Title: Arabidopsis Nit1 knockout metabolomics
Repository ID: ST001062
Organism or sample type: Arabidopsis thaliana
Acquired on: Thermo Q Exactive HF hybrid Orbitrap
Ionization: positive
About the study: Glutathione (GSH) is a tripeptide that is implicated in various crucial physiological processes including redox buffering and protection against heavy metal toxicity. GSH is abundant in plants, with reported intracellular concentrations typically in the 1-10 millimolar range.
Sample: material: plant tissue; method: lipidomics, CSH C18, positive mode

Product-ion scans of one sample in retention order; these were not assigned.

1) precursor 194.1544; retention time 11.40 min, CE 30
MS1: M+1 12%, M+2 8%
abundant (50-100%) at m/z 194.1542.
low abundance (0-10%) at m/z 98.0601 104.0709 129.0731 135.0439.

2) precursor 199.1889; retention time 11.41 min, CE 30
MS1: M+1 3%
abundant (50-100%) at m/z 199.1889.
low abundance (0-10%) at m/z 74.0965 80.9480 82.9450 83.0855.

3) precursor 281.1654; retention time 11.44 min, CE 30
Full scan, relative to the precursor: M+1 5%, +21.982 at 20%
abundant (50-100%) at m/z 149.0236 150.0269 151.0286.
low abundance (0-10%) at m/z 82.9453 207.0922.

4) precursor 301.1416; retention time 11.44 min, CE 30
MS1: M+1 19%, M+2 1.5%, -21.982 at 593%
abundant (50-100%) at m/z 301.1420.
low abundance (0-10%) at m/z 218.2198.

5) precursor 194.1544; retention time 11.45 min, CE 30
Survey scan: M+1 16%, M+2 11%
abundant (50-100%) at m/z 194.1542.
low abundance (0-10%) at m/z 98.0601 104.0708 129.0732 135.0441.

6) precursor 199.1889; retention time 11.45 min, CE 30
abundant (50-100%) at m/z 199.1889.
low abundance (0-10%) at m/z 74.0965 80.9481 82.9449 100.0759.

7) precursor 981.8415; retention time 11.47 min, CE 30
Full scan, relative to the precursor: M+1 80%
abundant (50-100%) at m/z 301.2142 981.8408.
less abundant (10-50%) at m/z 703.6165.
low abundance (0-10%) at m/z 81.0699 109.0886.

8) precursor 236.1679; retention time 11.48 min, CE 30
abundant (50-100%) at m/z 104.0708.
less abundant (10-50%) at m/z 133.1049 141.0004 171.1203 219.0474 236.1682.
low abundance (0-10%) at m/z 135.0840.

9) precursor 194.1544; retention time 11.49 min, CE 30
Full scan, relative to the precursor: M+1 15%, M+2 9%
abundant (50-100%) at m/z 194.1541.
low abundance (0-10%) at m/z 98.0602 104.0709 129.0727 135.0444.

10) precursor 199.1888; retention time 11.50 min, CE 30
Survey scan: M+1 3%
abundant (50-100%) at m/z 199.1889.
low abundance (0-10%) at m/z 74.0967 80.9481 82.9450 100.0758.

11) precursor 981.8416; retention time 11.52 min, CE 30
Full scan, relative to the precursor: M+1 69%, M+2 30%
abundant (50-100%) at m/z 301.2142 981.8404.
less abundant (10-50%) at m/z 703.6154.
low abundance (0-10%) at m/z 81.0700 109.0887.

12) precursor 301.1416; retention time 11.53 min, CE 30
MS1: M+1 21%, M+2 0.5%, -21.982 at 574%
abundant (50-100%) at m/z 301.1421.
low abundance (0-10%) at m/z 218.2185.

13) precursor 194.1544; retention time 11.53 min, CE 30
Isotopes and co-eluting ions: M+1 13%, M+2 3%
abundant (50-100%) at m/z 194.1542.
low abundance (0-10%) at m/z 98.0602 104.0707 129.0730 135.0443.

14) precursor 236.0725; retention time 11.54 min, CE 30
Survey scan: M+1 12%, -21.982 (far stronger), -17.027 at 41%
abundant (50-100%) at m/z 104.0708 219.0479.
less abundant (10-50%) at m/z 133.1040 171.1206 236.0716.
low abundance (0-10%) at m/z 135.0834 141.0002.

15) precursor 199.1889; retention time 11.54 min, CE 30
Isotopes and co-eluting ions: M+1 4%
abundant (50-100%) at m/z 199.1890.
low abundance (0-10%) at m/z 74.0967 80.9480 82.9452.

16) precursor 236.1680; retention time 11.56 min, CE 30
abundant (50-100%) at m/z 104.0708.
less abundant (10-50%) at m/z 133.1045 141.0005 171.1205 219.0480 236.1680.
low abundance (0-10%) at m/z 135.0841 143.0889.

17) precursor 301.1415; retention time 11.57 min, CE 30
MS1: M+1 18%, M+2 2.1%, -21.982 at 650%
abundant (50-100%) at m/z 301.1420.
low abundance (0-10%) at m/z 301.2921.

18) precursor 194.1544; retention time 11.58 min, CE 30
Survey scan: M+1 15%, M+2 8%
abundant (50-100%) at m/z 194.1542.
low abundance (0-10%) at m/z 98.0602 104.0708 129.0729 135.0441.

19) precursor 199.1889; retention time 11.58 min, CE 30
abundant (50-100%) at m/z 199.1889.
low abundance (0-10%) at m/z 74.0965 80.9480 82.9449 83.0857.

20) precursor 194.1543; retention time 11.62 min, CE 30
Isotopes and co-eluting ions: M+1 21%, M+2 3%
abundant (50-100%) at m/z 194.1542.
low abundance (0-10%) at m/z 98.0601 104.0709 129.0730 135.0443.

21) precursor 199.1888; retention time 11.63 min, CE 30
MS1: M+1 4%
abundant (50-100%) at m/z 199.1889.
low abundance (0-10%) at m/z 74.0964 80.9479 100.0758.

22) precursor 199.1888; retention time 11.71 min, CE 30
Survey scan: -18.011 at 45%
abundant (50-100%) at m/z 199.1889.
low abundance (0-10%) at m/z 74.0965 100.0757.

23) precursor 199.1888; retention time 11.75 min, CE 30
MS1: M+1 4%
abundant (50-100%) at m/z 199.1889.
low abundance (0-10%) at m/z 74.0967 80.9482 82.9449.

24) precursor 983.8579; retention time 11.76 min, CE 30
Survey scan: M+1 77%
abundant (50-100%) at m/z 983.8558.
less abundant (10-50%) at m/z 303.2299 703.6161.
low abundance (0-10%) at m/z 81.0701.

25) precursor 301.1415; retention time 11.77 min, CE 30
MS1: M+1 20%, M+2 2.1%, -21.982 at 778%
abundant (50-100%) at m/z 301.1421.

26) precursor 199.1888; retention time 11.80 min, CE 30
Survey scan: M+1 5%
abundant (50-100%) at m/z 199.1889.
low abundance (0-10%) at m/z 74.0965 80.9480 82.9449.

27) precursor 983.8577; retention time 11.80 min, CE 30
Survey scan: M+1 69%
abundant (50-100%) at m/z 983.8557.
less abundant (10-50%) at m/z 303.2299 703.6169.
low abundance (0-10%) at m/z 81.0701 95.0856.

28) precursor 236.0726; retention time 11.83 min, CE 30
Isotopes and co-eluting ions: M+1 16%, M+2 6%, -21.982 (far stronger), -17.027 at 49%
abundant (50-100%) at m/z 104.0708.
less abundant (10-50%) at m/z 133.1046 171.1205 219.0480.
low abundance (0-10%) at m/z 135.0840 141.0009 236.0723.

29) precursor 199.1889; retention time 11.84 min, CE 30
abundant (50-100%) at m/z 199.1889.
low abundance (0-10%) at m/z 74.0966 80.9480 82.9449 100.0757.

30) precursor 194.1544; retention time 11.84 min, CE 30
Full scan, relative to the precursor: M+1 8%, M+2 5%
abundant (50-100%) at m/z 194.1542.
low abundance (0-10%) at m/z 98.0604 104.0709 129.0730 135.0440.

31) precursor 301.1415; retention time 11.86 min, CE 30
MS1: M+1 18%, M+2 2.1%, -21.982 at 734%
abundant (50-100%) at m/z 301.1420.

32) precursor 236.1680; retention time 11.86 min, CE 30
abundant (50-100%) at m/z 104.0708.
less abundant (10-50%) at m/z 133.1048 171.1203 219.0477 236.1683.
low abundance (0-10%) at m/z 135.0840 141.0007.

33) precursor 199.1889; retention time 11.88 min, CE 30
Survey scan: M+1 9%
abundant (50-100%) at m/z 199.1888.
low abundance (0-10%) at m/z 74.0966 80.9480 82.9451.

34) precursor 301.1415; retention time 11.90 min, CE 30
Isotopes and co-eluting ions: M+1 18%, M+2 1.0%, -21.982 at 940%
abundant (50-100%) at m/z 301.1421.
low abundance (0-10%) at m/z 219.1047.

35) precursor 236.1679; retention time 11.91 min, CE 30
abundant (50-100%) at m/z 104.0708.
less abundant (10-50%) at m/z 133.1042 141.0007 171.1200 219.0474 236.1680.
low abundance (0-10%) at m/z 135.0836.

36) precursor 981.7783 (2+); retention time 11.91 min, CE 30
abundant (50-100%) at m/z 73.0470 91.0576 225.0433 239.0952 299.0618 355.0702.
less abundant (10-50%) at m/z 149.0446 167.0557 223.0630 240.0968 285.0093 300.0629 301.0592 356.0714 357.0690 359.0286 360.0299 429.0903.

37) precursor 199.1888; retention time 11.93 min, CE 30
abundant (50-100%) at m/z 199.1889.
low abundance (0-10%) at m/z 74.0966 80.9479 82.9449 83.0854 100.0757.

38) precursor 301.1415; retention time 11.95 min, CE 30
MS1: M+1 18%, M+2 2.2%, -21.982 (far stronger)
abundant (50-100%) at m/z 301.1422.
low abundance (0-10%) at m/z 217.9163.

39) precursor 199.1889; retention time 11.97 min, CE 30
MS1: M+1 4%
abundant (50-100%) at m/z 199.1889.
low abundance (0-10%) at m/z 74.0965 80.9480 82.9450.

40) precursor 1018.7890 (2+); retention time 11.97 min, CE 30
abundant (50-100%) at m/z 91.0575 167.0556 225.0430 239.0952 299.0620 355.0703 359.0288.
less abundant (10-50%) at m/z 73.0469 221.0846 223.0638 240.0957 285.0095 300.0629 301.0602 356.0711 357.0686 360.0292 429.0890.

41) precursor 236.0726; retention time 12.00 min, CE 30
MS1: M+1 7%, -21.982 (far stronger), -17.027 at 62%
abundant (50-100%) at m/z 104.0708.
less abundant (10-50%) at m/z 133.1046 141.0006 171.1202 219.0477 236.0723.
low abundance (0-10%) at m/z 135.0834.

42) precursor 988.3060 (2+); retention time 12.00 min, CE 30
abundant (50-100%) at m/z 225.0432 239.0953 299.0620.
less abundant (10-50%) at m/z 73.0470 91.0576 149.0452 167.0556 221.0849 240.0963 285.0100 295.1034 300.0627 355.0702 356.0703 359.0289 369.1217 429.0884.
low abundance (0-10%) at m/z 226.0435.

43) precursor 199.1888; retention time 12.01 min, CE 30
abundant (50-100%) at m/z 199.1889.
low abundance (0-10%) at m/z 74.0966 80.9480 82.9450 83.0855 100.0759.

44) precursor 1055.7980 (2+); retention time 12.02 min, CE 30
abundant (50-100%) at m/z 91.0575 167.0555 225.0428 239.0951 299.0618 355.0702.
less abundant (10-50%) at m/z 73.0469 149.0450 221.0846 223.0636 240.0958 285.0096 300.0624 356.0709 357.0685 359.0285 360.0290 429.0888.

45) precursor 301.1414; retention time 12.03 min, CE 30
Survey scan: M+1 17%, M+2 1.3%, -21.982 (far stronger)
abundant (50-100%) at m/z 301.1424.
low abundance (0-10%) at m/z 217.9202.

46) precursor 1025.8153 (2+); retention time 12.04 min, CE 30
abundant (50-100%) at m/z 225.0430 239.0951 299.0618.
less abundant (10-50%) at m/z 73.0469 91.0575 149.0450 167.0555 221.0847 240.0959 285.0096 295.1032 300.0629 355.0705 356.0710 359.0285 369.1220 429.0890.
low abundance (0-10%) at m/z 226.0433.

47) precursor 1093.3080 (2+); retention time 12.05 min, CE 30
abundant (50-100%) at m/z 91.0575 167.0555 225.0428 239.0951 299.0618 355.0702.
less abundant (10-50%) at m/z 73.0469 149.0449 223.0634 240.0960 285.0096 300.0624 301.0595 356.0709 357.0683 359.0284 360.0292 429.0890.

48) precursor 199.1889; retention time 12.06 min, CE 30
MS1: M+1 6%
abundant (50-100%) at m/z 199.1889.
low abundance (0-10%) at m/z 74.0964 80.9480 82.9449.

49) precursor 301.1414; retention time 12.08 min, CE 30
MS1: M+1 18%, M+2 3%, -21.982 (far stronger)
abundant (50-100%) at m/z 301.1421.
low abundance (0-10%) at m/z 106.9574.

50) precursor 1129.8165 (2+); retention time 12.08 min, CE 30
abundant (50-100%) at m/z 91.0575 167.0556 225.0429 239.0951 299.0618 355.0702 359.0286.
less abundant (10-50%) at m/z 73.0469 149.0450 221.0846 223.0636 226.0435 240.0959 285.0098 300.0626 356.0708 360.0291 429.0889.

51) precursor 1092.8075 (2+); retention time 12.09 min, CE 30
abundant (50-100%) at m/z 91.0575 167.0557 225.0432 239.0952 299.0620 355.0706.
less abundant (10-50%) at m/z 73.0470 221.0841 223.0649 240.0964 285.0093 300.0633 356.0718 357.0683 359.0289 360.0293 429.0896 430.0886.

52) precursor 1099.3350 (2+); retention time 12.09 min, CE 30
abundant (50-100%) at m/z 167.0556 225.0431 239.0952 299.0619.
less abundant (10-50%) at m/z 73.0469 91.0575 149.0451 221.0846 240.0959 285.0099 295.1035 300.0627 355.0702 359.0286 369.1222 429.0888.
low abundance (0-10%) at m/z 226.0436 356.0710.

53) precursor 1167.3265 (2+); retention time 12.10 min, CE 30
abundant (50-100%) at m/z 91.0574 167.0554 225.0427 239.0949 299.0617 355.0701 359.0283.
less abundant (10-50%) at m/z 73.0469 221.0844 223.0634 240.0956 285.0095 300.0623 301.0594 356.0707 357.0682 360.0290 429.0887.

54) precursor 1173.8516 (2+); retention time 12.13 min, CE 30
abundant (50-100%) at m/z 225.0431 239.0952 299.0620.
less abundant (10-50%) at m/z 73.0469 91.0575 149.0450 167.0556 221.0846 240.0961 285.0098 295.1035 300.0625 355.0703 359.0288 369.1221 429.0891.
low abundance (0-10%) at m/z 226.0435 356.0709.

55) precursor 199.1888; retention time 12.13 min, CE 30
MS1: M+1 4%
abundant (50-100%) at m/z 199.1889.
low abundance (0-10%) at m/z 74.0965 80.9478 82.9451 100.0757.

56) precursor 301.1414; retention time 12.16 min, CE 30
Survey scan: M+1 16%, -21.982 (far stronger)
abundant (50-100%) at m/z 301.1425.
low abundance (0-10%) at m/z 213.1530.

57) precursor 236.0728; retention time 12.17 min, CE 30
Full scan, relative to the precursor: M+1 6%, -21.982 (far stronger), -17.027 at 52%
abundant (50-100%) at m/z 104.0707 219.0477.
less abundant (10-50%) at m/z 141.0013 171.1208 236.0714.
low abundance (0-10%) at m/z 133.1041 135.0838.

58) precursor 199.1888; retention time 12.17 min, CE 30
abundant (50-100%) at m/z 199.1889.
low abundance (0-10%) at m/z 74.0963 80.9479 100.0757.

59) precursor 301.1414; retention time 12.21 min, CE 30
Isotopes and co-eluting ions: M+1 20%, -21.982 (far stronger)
abundant (50-100%) at m/z 301.1425.
low abundance (0-10%) at m/z 217.9000.

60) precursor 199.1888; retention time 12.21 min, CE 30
abundant (50-100%) at m/z 199.1889.
low abundance (0-10%) at m/z 74.0965 80.9480.
